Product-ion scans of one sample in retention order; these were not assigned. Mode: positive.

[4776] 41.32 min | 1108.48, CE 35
m/z,I (%)
810.42,1.2
810.70,1.3
896.24,1.7
929.00,1.1
929.23,1.3
1051.59,7.6
1052.60,3.5
1058.18,100.0
1059.17,29.1
1078.55,1.3
1088.09,1.2
1090.13,39.2
1091.28,5.0
1092.54,1.6
1092.82,1.0

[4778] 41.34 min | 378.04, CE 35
m/z,I (%)
307.76,3.5
308.02,3.6
308.88,12.6
309.86,100.0
310.87,11.7

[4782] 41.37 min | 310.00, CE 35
m/z,I (%)
174.90,6.8
175.92,3.1
176.90,11.8
179.99,2.5
194.92,2.9
201.91,14.6
202.80,3.0
203.91,18.8
207.99,6.2
208.88,7.3
209.11,6.9
210.07,4.7
217.95,3.0
224.89,2.8
239.79,4.4
243.94,27.3
244.97,15.4
245.99,63.8
246.98,15.9
266.67,3.5
266.91,6.0
267.82,56.0
268.86,5.5
269.73,2.4
280.90,9.3
281.84,100.0
282.95,9.8
291.12,3.5

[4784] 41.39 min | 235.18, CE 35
m/z,I (%)
85.95,100.0
86.95,6.1
194.88,1.2

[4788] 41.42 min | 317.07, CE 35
m/z,I (%)
302.01,100.0
302.98,14.5
303.98,1.5

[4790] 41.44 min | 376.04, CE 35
m/z,I (%)
307.87,100.0
308.88,10.8

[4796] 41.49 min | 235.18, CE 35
m/z,I (%)
85.91,100.0
86.92,5.8

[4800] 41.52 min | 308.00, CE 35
m/z,I (%)
105.87,2.0
174.81,10.9
176.92,6.7
179.08,2.2
179.91,4.7
201.92,34.4
202.93,3.7
207.83,6.0
208.05,8.2
209.06,13.6
215.77,2.5
222.92,3.9
237.92,2.3
239.81,1.8
239.96,1.7
243.96,100.0
244.96,24.8
245.95,4.8
246.17,2.9
260.87,1.8
265.83,65.5
266.80,8.5
267.95,2.1
279.83,88.9
280.91,12.5
281.98,3.4
286.90,1.6
291.10,1.9

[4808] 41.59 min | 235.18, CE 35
m/z,I (%)
85.91,100.0
86.94,7.6
194.90,1.4

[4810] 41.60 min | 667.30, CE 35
m/z,I (%)
401.01,3.4
452.16,18.2
453.02,4.0
453.32,4.4
478.13,13.7
479.12,4.7
495.98,7.6
497.09,2.1
508.17,2.5
509.09,3.6
510.13,77.6
511.13,20.5
575.18,2.8
576.13,2.2
591.14,4.8
599.11,2.6
607.13,3.6
617.14,11.7
618.19,4.9
631.14,5.7
632.03,2.1
635.14,100.0
636.15,33.1
648.23,1.6
649.10,5.1
649.89,2.1
650.09,1.7
650.27,2.2

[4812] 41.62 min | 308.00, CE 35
m/z,I (%)
174.83,10.5
175.00,13.2
176.95,6.6
179.06,1.3
179.94,4.6
201.86,36.5
202.83,4.9
208.01,11.7
209.00,10.2
210.04,3.1
215.96,2.4
222.85,2.2
237.85,2.8
240.00,1.8
244.00,100.0
244.96,21.1
245.88,3.4
260.81,1.3
261.05,1.3
265.86,56.5
266.86,5.6
271.85,1.2
279.87,85.3
280.96,14.6
281.81,2.3
282.10,1.9
288.99,1.7
291.09,2.1

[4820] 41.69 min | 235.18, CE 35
m/z,I (%)
85.95,100.0
86.91,6.4

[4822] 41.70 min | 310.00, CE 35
m/z,I (%)
166.82,2.3
174.82,6.6
175.02,4.6
175.81,2.4
176.96,14.1
177.81,2.8
179.91,4.5
201.91,13.7
202.96,4.0
203.92,22.2
204.86,2.4
207.99,6.2
208.99,8.0
209.97,4.9
210.99,3.4
216.96,2.5
239.83,3.9
243.98,25.7
244.96,19.1
245.95,68.6
246.93,21.4
266.86,6.5
267.83,71.1
268.83,10.1
280.90,10.5
281.91,100.0
282.83,11.1
290.95,4.3

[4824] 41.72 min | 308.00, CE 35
m/z,I (%)
105.94,1.4
174.88,15.3
176.89,8.7
178.91,1.2
179.97,5.7
201.86,32.6
203.00,3.9
207.92,8.5
208.98,10.9
209.95,2.1
215.95,3.6
222.86,3.1
237.83,3.2
243.99,88.7
244.98,27.9
245.97,2.8
260.91,1.8
261.09,1.3
265.83,57.2
266.91,5.8
267.89,1.6
279.91,100.0
280.85,11.0
287.45,1.2
288.55,1.4
288.83,1.8
289.14,1.4
290.91,1.9

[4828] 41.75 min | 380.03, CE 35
m/z,I (%)
309.90,13.0
310.91,37.7
311.86,100.0
312.79,13.9
361.06,1.3

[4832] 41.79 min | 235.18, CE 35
m/z,I (%)
85.93,100.0
86.98,6.4
194.93,1.0

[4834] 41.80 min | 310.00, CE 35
m/z,I (%)
174.95,6.3
175.86,2.8
176.90,13.6
201.74,7.8
201.94,8.8
202.80,5.3
203.89,20.2
207.83,3.0
208.01,5.5
208.99,9.6
209.95,4.3
210.95,4.4
225.01,2.8
239.92,3.4
243.90,31.6
244.96,15.9
245.95,58.1
246.91,14.9
265.77,4.1
266.84,10.2
267.82,51.4
268.77,4.9
268.99,3.1
279.99,2.4
280.98,10.7
281.90,100.0
282.97,10.6
298.31,2.4

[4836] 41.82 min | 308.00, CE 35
m/z,I (%)
174.90,11.8
176.92,6.1
179.10,2.2
180.04,5.8
201.90,33.1
202.92,4.0
207.93,7.2
208.92,10.5
209.95,1.7
215.80,4.2
222.78,2.1
237.85,5.1
239.78,3.1
243.92,92.4
245.01,19.7
245.80,1.8
246.05,2.2
260.94,1.6
265.81,63.7
266.80,6.1
279.93,100.0
280.97,8.0
281.74,1.7
281.92,2.1
287.09,1.6
290.36,1.4
291.04,2.2
299.00,1.6

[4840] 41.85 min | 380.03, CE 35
m/z,I (%)
309.90,15.0
310.83,36.1
311.86,100.0
312.78,12.2

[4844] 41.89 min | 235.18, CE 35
m/z,I (%)
85.96,100.0
86.99,6.8
194.80,1.0

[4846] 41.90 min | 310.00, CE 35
m/z,I (%)
174.85,5.2
176.92,19.2
179.96,4.4
181.96,2.4
201.90,16.8
202.79,4.8
203.01,6.5
203.91,20.5
207.92,4.6
209.00,8.7
210.01,8.1
211.09,3.9
217.90,4.1
224.86,5.7
239.84,3.8
243.94,32.5
245.00,20.6
245.96,66.2
246.95,14.1
265.85,2.4
266.82,11.7
267.86,67.2
268.65,4.9
268.87,8.3
280.82,13.4
281.87,100.0
282.86,10.2
299.58,2.5

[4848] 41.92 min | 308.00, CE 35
m/z,I (%)
174.87,13.3
177.00,4.0
178.96,1.5
179.94,5.9
180.91,1.7
201.91,28.6
202.91,3.9
207.98,10.1
208.91,11.5
209.68,1.5
209.89,1.4
215.88,3.7
222.86,2.7
223.68,1.3
237.94,2.9
243.95,89.6
244.96,21.6
246.00,4.9
260.95,1.4
265.83,60.0
266.83,8.3
279.95,100.0
280.96,10.0
282.05,1.6
289.91,1.7
291.09,1.8
299.22,1.5
299.41,2.0

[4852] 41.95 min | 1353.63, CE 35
m/z,I (%)
410.82,9.1
423.23,21.4
440.80,8.6
441.22,35.7
551.00,6.2
581.23,27.8
599.03,57.3
599.31,67.3
604.59,16.8
605.07,12.6
616.99,46.6
634.83,18.2
762.83,10.2
778.78,9.3
797.05,33.9
851.27,6.2
943.13,10.1
1172.15,10.2
1190.26,9.8
1191.26,9.8
1193.04,11.5
1201.91,6.7
1206.24,13.3
1206.96,100.0
1246.31,7.3
1333.22,9.5
1334.45,8.2
1335.32,6.2

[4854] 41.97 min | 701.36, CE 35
m/z,I (%)
327.08,7.8
327.32,3.9
345.18,15.7
362.99,11.6
414.89,4.8
485.22,4.9
503.06,13.4
503.26,13.3
507.09,5.3
521.10,52.5
525.17,5.2
539.03,100.0
609.95,4.4
610.09,4.4
619.68,7.6
620.14,4.9
626.82,4.1
657.06,6.8
657.31,6.8
676.85,4.6
677.27,12.8
677.77,17.9
678.20,10.4
678.79,4.9
682.17,6.5
682.52,8.0
683.11,52.9
685.16,4.9

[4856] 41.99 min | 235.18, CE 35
m/z,I (%)
85.96,100.0
86.98,5.3

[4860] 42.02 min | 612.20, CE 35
m/z,I (%)
194.99,16.3
195.92,6.5
236.09,7.7
237.02,5.3
304.96,50.7
365.12,4.3
366.11,15.7
367.38,4.2
369.09,8.5
397.10,39.9
398.18,100.0
399.13,14.7
403.04,5.6
417.71,9.0
435.21,6.2
435.99,16.7
437.08,17.4
447.98,30.1
448.21,32.1
449.12,86.9
450.08,19.3
451.06,4.3
569.20,27.8
578.17,29.7
578.69,5.4
579.24,8.5
592.23,5.6
593.87,52.9

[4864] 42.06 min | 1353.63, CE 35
m/z,I (%)
392.81,7.8
410.71,11.6
411.02,8.2
423.32,37.3
441.14,19.3
581.23,31.8
598.79,33.9
599.17,86.5
616.70,42.2
617.03,44.3
634.80,11.7
635.03,14.9
762.90,12.6
778.80,7.3
780.77,9.2
781.06,8.3
796.79,24.1
797.12,22.9
828.76,7.3
868.68,9.1
869.06,17.9
942.88,11.2
1026.92,8.1
1044.74,7.2
1206.38,19.4
1206.97,100.0
1242.30,11.1
1313.76,10.1

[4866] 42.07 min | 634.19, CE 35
m/z,I (%)
187.01,3.5
271.75,1.9
271.96,2.4
312.05,6.8
345.00,40.1
345.86,2.9
346.10,6.2
361.05,4.1
363.08,30.4
363.95,4.0
364.14,7.5
365.05,2.2
404.13,2.9
447.19,3.1
448.08,100.0
449.02,17.3
449.94,3.3
458.11,19.5
459.02,2.7
459.27,3.5
473.22,2.2
499.99,2.1
504.00,2.0
614.37,2.0
615.23,2.6
616.09,5.0
616.26,3.3
617.09,5.7

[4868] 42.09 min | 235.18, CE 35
m/z,I (%)
85.95,100.0
86.91,5.8

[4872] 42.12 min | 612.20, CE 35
m/z,I (%)
195.00,13.8
196.01,7.2
236.09,4.6
286.91,5.4
305.01,95.9
355.03,4.2
364.97,4.1
365.23,5.1
366.22,10.9
367.97,4.1
369.05,10.3
397.23,46.8
398.18,95.5
399.13,15.6
417.86,12.0
436.00,17.9
437.01,10.9
437.21,10.7
448.15,36.3
449.12,100.0
450.17,20.3
451.18,5.2
569.24,10.3
575.78,10.6
576.09,5.2
578.23,32.0
579.15,9.6
593.82,73.9

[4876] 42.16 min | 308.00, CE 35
m/z,I (%)
105.77,1.3
174.91,9.6
177.03,4.9
178.82,1.5
179.96,5.2
201.90,31.1
202.91,2.4
207.97,8.9
209.02,10.1
210.01,1.3
210.14,1.3
212.71,1.5
213.90,3.1
215.77,2.6
215.97,2.1
222.90,2.4
237.82,5.5
244.00,100.0
244.94,24.5
245.90,2.9
265.87,67.2
266.86,7.5
279.91,77.8
280.88,11.4
281.90,1.5
286.91,1.3
290.14,1.6
298.09,1.4

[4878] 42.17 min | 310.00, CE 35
m/z,I (%)
174.94,5.3
175.92,3.6
176.94,15.5
180.03,4.4
201.91,16.0
202.84,3.8
203.89,28.0
208.05,7.2
209.00,8.5
210.04,7.8
210.96,3.9
218.00,2.5
224.74,2.4
224.90,2.8
239.96,5.1
243.95,32.9
244.99,16.5
245.99,68.6
246.95,19.3
265.79,3.0
266.86,8.3
267.87,63.8
268.90,7.9
269.79,2.5
280.99,12.6
281.93,100.0
282.99,17.7
291.29,2.6

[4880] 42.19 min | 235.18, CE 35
m/z,I (%)
85.95,100.0
86.96,5.6

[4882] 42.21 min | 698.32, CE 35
m/z,I (%)
203.03,18.1
221.02,100.0
406.78,15.1
424.65,60.0
424.90,49.8
520.95,15.1
540.09,25.7
558.85,22.7
585.91,14.8
613.31,17.5
616.67,18.8
631.03,17.1
644.59,18.9
644.97,38.2
652.72,18.6
660.79,16.7
661.04,19.3
661.93,48.4
662.28,50.4
662.70,70.2
663.03,70.4
664.18,18.1
665.14,18.1
675.18,17.2
678.96,27.6
679.22,39.6
680.04,20.5
681.06,26.5

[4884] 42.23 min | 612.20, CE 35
m/z,I (%)
195.04,14.1
195.99,7.8
236.03,7.5
237.06,5.9
304.99,13.0
365.02,5.1
365.21,5.0
366.18,9.1
367.10,3.7
367.30,3.7
368.17,4.6
369.18,11.3
397.23,48.3
398.19,100.0
399.14,16.5
435.12,3.2
435.98,7.8
437.10,11.3
438.08,3.2
448.18,31.6
449.14,92.4
450.14,14.3
451.17,4.3
578.24,27.0
579.23,10.0
593.18,6.8
593.79,12.7
594.17,7.6

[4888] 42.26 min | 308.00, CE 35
m/z,I (%)
105.89,1.8
147.02,2.5
174.93,12.7
176.96,4.9
179.95,5.5
201.87,34.1
203.00,3.9
208.04,6.5
209.00,10.0
214.00,9.9
215.96,3.2
222.82,3.8
237.70,2.6
237.98,3.2
238.22,2.0
239.99,2.8
243.92,80.8
244.97,20.9
246.02,4.8
265.85,56.5
266.95,6.4
267.80,1.8
279.92,100.0
280.97,11.9
281.69,1.6
281.98,2.7
290.27,3.3
291.04,1.9

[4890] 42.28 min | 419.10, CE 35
m/z,I (%)
286.95,100.0
287.96,7.7

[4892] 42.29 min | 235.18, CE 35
m/z,I (%)
85.96,100.0
86.94,6.9

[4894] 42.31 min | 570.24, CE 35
m/z,I (%)
230.91,43.0
231.97,7.9
248.10,6.5
248.83,49.2
284.92,7.1
302.55,9.7
302.82,11.1
370.82,5.4
388.88,51.4
389.50,10.8
406.74,73.3
407.74,14.6
424.71,100.0
425.75,17.9
459.84,7.6
482.67,5.7
487.68,7.9
491.73,6.7
524.80,8.3
524.99,5.5
528.95,5.9
541.19,30.2
541.64,30.6
542.23,11.2
552.67,5.6
552.90,6.0
561.20,5.7
561.87,6.8

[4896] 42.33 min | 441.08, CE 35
m/z,I (%)
154.86,10.4
259.13,1.4
308.92,100.0
310.00,15.5
354.09,1.3
359.03,1.4
367.05,7.6
368.02,2.7
373.41,2.2
374.18,2.0
374.95,1.3
384.67,1.2
399.12,1.7
399.64,1.2
401.06,1.6
407.22,1.3
411.85,1.3
415.22,1.4
420.03,1.3
421.36,1.7
422.09,3.3
422.61,1.3
422.93,1.6
425.49,1.9
427.32,1.4
429.49,1.4
431.94,2.2
432.76,1.4

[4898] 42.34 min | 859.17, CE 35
m/z,I (%)
308.93,1.9
440.96,100.0
442.04,8.5
813.17,1.2

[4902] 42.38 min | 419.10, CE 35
m/z,I (%)
287.00,100.0
287.96,5.9

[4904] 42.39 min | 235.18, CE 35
m/z,I (%)
85.91,100.0
86.95,5.7

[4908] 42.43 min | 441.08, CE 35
m/z,I (%)
154.90,8.7
278.88,1.0
309.00,100.0
309.94,16.1
350.84,1.1
367.09,5.0
367.69,1.9
368.35,1.1
373.45,5.7
374.01,2.5
374.39,1.1
397.13,2.8
421.23,1.2
423.15,1.4
433.22,1.0

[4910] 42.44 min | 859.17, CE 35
m/z,I (%)
309.00,1.6
440.99,100.0
441.98,5.8

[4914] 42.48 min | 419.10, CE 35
m/z,I (%)
287.01,100.0
287.96,7.8

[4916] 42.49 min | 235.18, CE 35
m/z,I (%)
85.92,100.0
86.95,4.6
194.91,1.4

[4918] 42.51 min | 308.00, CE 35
m/z,I (%)
105.82,1.6
147.05,2.4
174.91,14.3
175.77,1.9
177.03,4.3
179.94,3.2
182.94,2.1
201.90,34.5
202.90,3.6
207.92,5.7
208.11,5.2
209.00,15.4
209.96,1.5
215.90,5.0
222.89,3.6
235.00,1.7
237.85,4.2
238.09,3.6
239.87,1.4
243.93,100.0
244.94,33.7
245.91,5.1
265.90,62.3
266.83,5.6
279.90,91.6
280.92,9.6
281.96,2.0
300.00,1.5

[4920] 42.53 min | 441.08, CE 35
m/z,I (%)
154.97,7.0
197.10,1.3
257.13,1.3
279.00,1.7
307.86,3.0
308.90,100.0
309.90,15.2
326.61,1.3
327.88,1.4
353.01,1.3
354.04,2.9
358.64,1.8
359.22,1.2
367.18,4.3
373.81,1.2
374.26,1.8
388.22,1.6
395.04,1.7
396.94,2.4
397.14,1.5
420.95,1.2
421.21,1.8
422.00,1.6
422.22,1.4
423.08,3.8
431.12,1.6
431.30,2.6
431.55,1.5

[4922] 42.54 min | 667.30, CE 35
m/z,I (%)
401.00,1.1
401.19,1.2
452.10,10.5
453.08,5.3
477.81,1.3
478.18,2.1
495.81,5.5
496.09,5.0
497.01,4.0
510.09,10.2
511.12,3.5
511.35,1.6
591.08,4.3
599.41,1.2
607.09,1.5
617.13,7.8
618.00,3.1
618.18,3.9
618.35,2.8
631.10,1.2
635.14,100.0
636.21,42.3
648.15,1.7
648.91,1.7

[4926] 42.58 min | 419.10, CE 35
m/z,I (%)
286.98,100.0
287.97,6.2

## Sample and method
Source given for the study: Lotus japonicus
Acquired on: LTQ-FT (Thermo Fisher Scientific)
Run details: organism: Lotus japonicus; tissue: stem; ecotype: MG-20
Study: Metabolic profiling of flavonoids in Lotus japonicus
